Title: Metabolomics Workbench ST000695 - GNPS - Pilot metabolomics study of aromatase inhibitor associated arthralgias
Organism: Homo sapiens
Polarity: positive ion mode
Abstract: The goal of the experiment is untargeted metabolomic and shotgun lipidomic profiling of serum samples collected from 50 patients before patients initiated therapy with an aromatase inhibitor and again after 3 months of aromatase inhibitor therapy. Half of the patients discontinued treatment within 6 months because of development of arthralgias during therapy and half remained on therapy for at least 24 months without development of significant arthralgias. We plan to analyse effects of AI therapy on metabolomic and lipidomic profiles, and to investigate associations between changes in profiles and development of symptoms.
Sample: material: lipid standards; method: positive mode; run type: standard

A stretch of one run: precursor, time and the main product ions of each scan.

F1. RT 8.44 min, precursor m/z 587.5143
mass/charge  Int. %
59.063  23
195.036  3
313.275  1
314.275  1
353.251  1
393.297  1
531.342  1
552.504  7
552.533  1
570.394  2
587.515  100

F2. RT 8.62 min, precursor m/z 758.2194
mass/charge  Int. %
147.065  1
149.044  1
207.032  1
221.084  3
225.042  1
266.998  1
281.051  13
295.103  1
299.061  2
326.965  1
341.018  6
355.069  5
359.027  1
415.038  5
429.088  8
475.003  1
503.107  11
741.191  1
755.786  1
758.221  100

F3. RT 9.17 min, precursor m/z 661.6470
mass/charge  Int. %
346.336  8
360.352  7
626.610  100
661.645  15

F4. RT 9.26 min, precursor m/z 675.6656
mass/charge  Int. %
360.352  50
640.626  100
658.638  5
675.664  17

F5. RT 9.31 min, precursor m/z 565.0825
mass/charge  Int. %
116.968  2
195.036  24
268.950  2
310.997  5
329.005  10
353.044  2
371.053  100
565.082  8

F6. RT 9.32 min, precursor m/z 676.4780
mass/charge  Int. %
360.353  13
361.356  13
640.628  8
641.630  100
659.642  3

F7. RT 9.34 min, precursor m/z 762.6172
mass/charge  Int. %
184.074  11
680.617  100
702.600  6
762.607  99

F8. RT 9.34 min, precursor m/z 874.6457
mass/charge  Int. %
217.019  44
680.622  100
874.652  86

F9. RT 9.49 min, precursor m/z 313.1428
mass/charge  Int. %
59.062  7
65.039  5
81.069  4
91.056  84
149.023  100
198.114  3
203.106  3
205.086  23
222.124  4
225.144  3
234.898  4
239.072  8
240.193  2
253.035  3
253.064  3
295.225  4
296.144  2
296.193  9
296.229  9
313.147  31

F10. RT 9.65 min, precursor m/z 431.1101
mass/charge  Int. %
116.968  14
134.978  3
195.036  61
237.083  100
431.111  10

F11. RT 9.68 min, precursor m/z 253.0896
mass/charge  Int. %
59.063  44
88.937  2
116.968  65
134.979  5
152.988  2
195.036  100
253.089  13

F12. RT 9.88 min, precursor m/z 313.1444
mass/charge  Int. %
59.064  3
91.055  89
121.032  4
149.023  100
205.088  24
239.079  3
253.023  2
278.147  2
295.192  2
295.226  3
296.178  5
296.194  13
313.146  53

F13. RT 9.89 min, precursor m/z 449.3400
mass/charge  Int. %
59.062  100
195.038  20
195.055  5
226.920  2
239.007  4
284.999  5
345.003  4
368.354  17
369.297  3
386.347  5
389.038  3
414.290  4
431.268  13
432.304  8
447.838  6
449.338  82

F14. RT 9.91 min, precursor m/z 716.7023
mass/charge  Int. %
59.062  8
133.087  1
356.973  5
369.347  1
374.984  1
427.314  1
550.633  1
553.511  2
609.267  7
627.267  6
658.420  1
675.571  2
681.467  2
681.509  2
681.585  1
699.431  3
699.487  1
699.507  4
699.585  7
716.698  100

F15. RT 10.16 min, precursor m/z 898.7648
mass/charge  Int. %
313.277  1
425.312  1
425.358  1
437.363  1
439.337  1
453.347  1
453.364  1
465.353  1
467.373  5
469.355  1
483.363  1
551.501  12
565.526  1
579.539  4
599.490  1
600.506  2
601.510  4
603.519  1
761.518  1
791.543  2
881.746  1
898.768  100

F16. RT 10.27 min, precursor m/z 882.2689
mass/charge  Int. %
576.795  1
577.811  16
578.814  16
579.819  14
580.827  6
581.838  4
608.853  1
608.884  1
609.868  9
610.869  7
611.873  6
612.887  4
613.870  1
613.895  1
822.424  1
882.270  100

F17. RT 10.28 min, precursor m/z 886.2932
mass/charge  Int. %
580.827  4
581.834  49
582.836  4
612.886  2
613.890  25
614.889  3
886.294  100

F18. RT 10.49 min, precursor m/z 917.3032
mass/charge  Int. %
610.904  4
611.878  28
612.882  100
613.889  77
614.896  19
914.394  5

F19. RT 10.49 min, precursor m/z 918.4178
mass/charge  Int. %
611.901  6
612.884  36
613.889  100
614.897  35
615.515  4
615.896  6
915.399  5

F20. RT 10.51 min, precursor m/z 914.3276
mass/charge  Int. %
608.856  5
609.865  45
610.872  50
611.878  38
612.884  22
613.890  9
914.322  100

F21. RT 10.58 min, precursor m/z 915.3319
mass/charge  Int. %
609.866  3
610.872  36
611.879  38
612.884  23
613.889  9
614.891  1
915.331  100

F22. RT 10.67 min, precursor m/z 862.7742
mass/charge  Int. %
59.064  1
353.311  1
535.466  2
537.479  2
549.483  2
549.503  1
551.496  2
561.497  3
563.502  20
565.515  8
575.500  6
577.518  11
589.512  5
589.537  2
591.535  14
603.530  6
617.538  1
803.685  1
844.847  2
845.725  2
845.769  2
862.783  100

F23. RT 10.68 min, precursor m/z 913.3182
mass/charge  Int. %
411.036  1
607.856  2
607.895  1
608.855  23
609.865  27
610.873  17
611.875  14
612.881  8
613.897  2
614.880  1
658.994  1
809.117  1
857.052  1
910.404  1
913.315  100

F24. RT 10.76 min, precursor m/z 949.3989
mass/charge  Int. %
611.879  1
612.883  16
613.891  11
643.932  3
644.941  35
645.947  18
646.952  1
949.402  100

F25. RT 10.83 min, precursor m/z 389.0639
mass/charge  Int. %
116.968  25
134.978  4
195.035  100
371.053  19
389.063  7

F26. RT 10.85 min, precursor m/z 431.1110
mass/charge  Int. %
116.968  14
134.978  3
195.035  64
237.082  100
431.112  10

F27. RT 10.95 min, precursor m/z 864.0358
mass/charge  Int. %
59.063  32
563.510  100
564.474  60
564.500  100
566.523  40
576.490  40
590.535  82
592.547  82
603.517  21
618.000  84

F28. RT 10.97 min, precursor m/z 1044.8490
mass/charge  Int. %
116.968  4
195.036  100
196.039  11

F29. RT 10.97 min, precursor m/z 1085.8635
mass/charge  Int. %
195.035  11
237.083  100
871.777  3
1085.862  20

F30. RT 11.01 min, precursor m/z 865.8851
mass/charge  Int. %
564.502  3
565.516  3
566.517  6
577.520  3
578.514  3
579.534  100
580.538  2
592.539  4
605.554  2

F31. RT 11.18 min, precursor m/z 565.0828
mass/charge  Int. %
195.035  23
310.996  5
329.004  13
353.045  4
371.054  100
565.082  9

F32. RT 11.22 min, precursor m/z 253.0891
mass/charge  Int. %
59.063  41
88.937  2
114.953  2
116.968  66
134.978  5
152.988  3
195.036  100
253.089  12

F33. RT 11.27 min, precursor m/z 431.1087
mass/charge  Int. %
116.968  15
134.978  3
195.035  65
237.083  100
431.111  11

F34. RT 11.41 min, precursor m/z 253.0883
mass/charge  Int. %
59.063  40
88.938  2
116.968  62
134.978  5
152.989  2
195.036  100
253.089  11

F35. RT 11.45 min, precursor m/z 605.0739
mass/charge  Int. %
217.017  100
411.045  90
587.066  2
605.071  10

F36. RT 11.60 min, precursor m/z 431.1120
mass/charge  Int. %
116.968  14
134.979  3
195.035  67
237.083  100
431.110  10

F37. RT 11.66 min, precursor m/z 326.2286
mass/charge  Int. %
59.051  10
76.040  6
95.088  3
117.092  10
123.118  4
135.116  3
147.118  3
175.133  7
181.011  3
183.100  3
215.178  6
223.978  5
233.189  13
240.159  6
251.201  19
265.986  4
291.201  6
291.230  3
308.223  16
309.227  80
309.276  3
326.231  100

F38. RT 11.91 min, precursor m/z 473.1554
mass/charge  Int. %
59.063  5
116.967  14
134.978  3
195.035  85
237.082  100
279.092  16
388.203  3
473.159  24

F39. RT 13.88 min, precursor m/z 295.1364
mass/charge  Int. %
116.968  45
134.978  5
152.988  2
195.036  83
237.083  100
295.134  4

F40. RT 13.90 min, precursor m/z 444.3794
mass/charge  Int. %
59.063  51
121.064  8
165.093  6
185.116  17
203.125  9
217.017  11
250.179  13
277.222  13
315.182  17
315.248  13
347.310  9
362.189  14
384.189  8
384.220  14
409.272  7
409.346  29
427.244  7
427.285  7
427.311  56
427.375  22
427.393  12
444.377  100

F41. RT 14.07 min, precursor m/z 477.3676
mass/charge  Int. %
59.063  45
195.036  27
217.016  9
238.997  5
283.117  1
283.226  2
314.990  4
363.311  11
417.034  5
417.047  2
417.186  3
442.318  4
442.337  2
460.272  5
460.290  18
477.365  100

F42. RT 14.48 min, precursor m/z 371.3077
mass/charge  Int. %
59.062  29
116.967  46
129.054  6
134.976  5
184.856  4
195.035  100
232.980  2
250.988  2
252.957  3
259.190  2
268.262  7
268.949  12
295.002  4
310.996  18
329.005  25
353.042  9
354.337  2
354.374  11

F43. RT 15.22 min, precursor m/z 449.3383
mass/charge  Int. %
59.062  55
116.971  1
195.036  18
196.036  4
197.039  2
253.086  3
254.092  4
255.005  2
255.092  3
255.161  1
284.980  2
345.001  2
368.339  2
414.305  3
414.346  2
432.316  2
432.343  2
449.343  100

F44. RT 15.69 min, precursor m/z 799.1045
mass/charge  Int. %
217.017  54
393.036  3
411.047  100
587.063  5
605.075  31
799.106  19

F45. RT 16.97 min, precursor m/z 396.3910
mass/charge  Int. %
57.073  4
59.062  100
71.087  4
101.060  28
113.133  4
149.023  88
195.037  7
249.074  11
261.148  17
325.220  7
336.066  5
343.231  4
361.206  3
361.226  3
361.273  5
361.300  5
378.181  3
379.213  48
379.248  23
379.275  7
379.317  4
396.394  46

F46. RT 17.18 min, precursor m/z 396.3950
mass/charge  Int. %
57.075  3
59.063  100
71.086  4
101.061  26
113.133  5
115.079  3
149.023  88
195.036  4
217.143  3
249.074  12
250.182  3
261.150  10
295.201  3
325.220  13
343.231  6
351.233  6
378.188  7
378.276  4
379.214  54
379.248  34
379.318  8
396.393  43

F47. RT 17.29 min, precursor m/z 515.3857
mass/charge  Int. %
59.062  10
116.965  3
195.033  20
217.016  3
237.082  24
238.998  20
263.059  4
321.238  6
427.051  1
437.211  10
455.008  44
455.224  18
457.111  2
498.457  10
515.380  100

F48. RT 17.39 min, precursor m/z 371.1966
mass/charge  Int. %
59.062  26
116.968  48
118.983  3
129.055  7
134.977  5
152.989  3
159.015  3
184.855  3
195.036  100
232.986  4
252.954  2
268.263  9
268.947  12
292.998  3
295.002  3
310.994  23
329.008  29
353.045  9
354.342  3
354.374  7

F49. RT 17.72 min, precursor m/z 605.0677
mass/charge  Int. %
217.017  100
411.046  95
605.074  12

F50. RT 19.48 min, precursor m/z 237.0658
mass/charge  Int. %
88.937  6
98.976  18
114.952  4
116.968  100
134.978  9
152.989  3
158.996  11
159.032  5
177.007  2
195.036  90
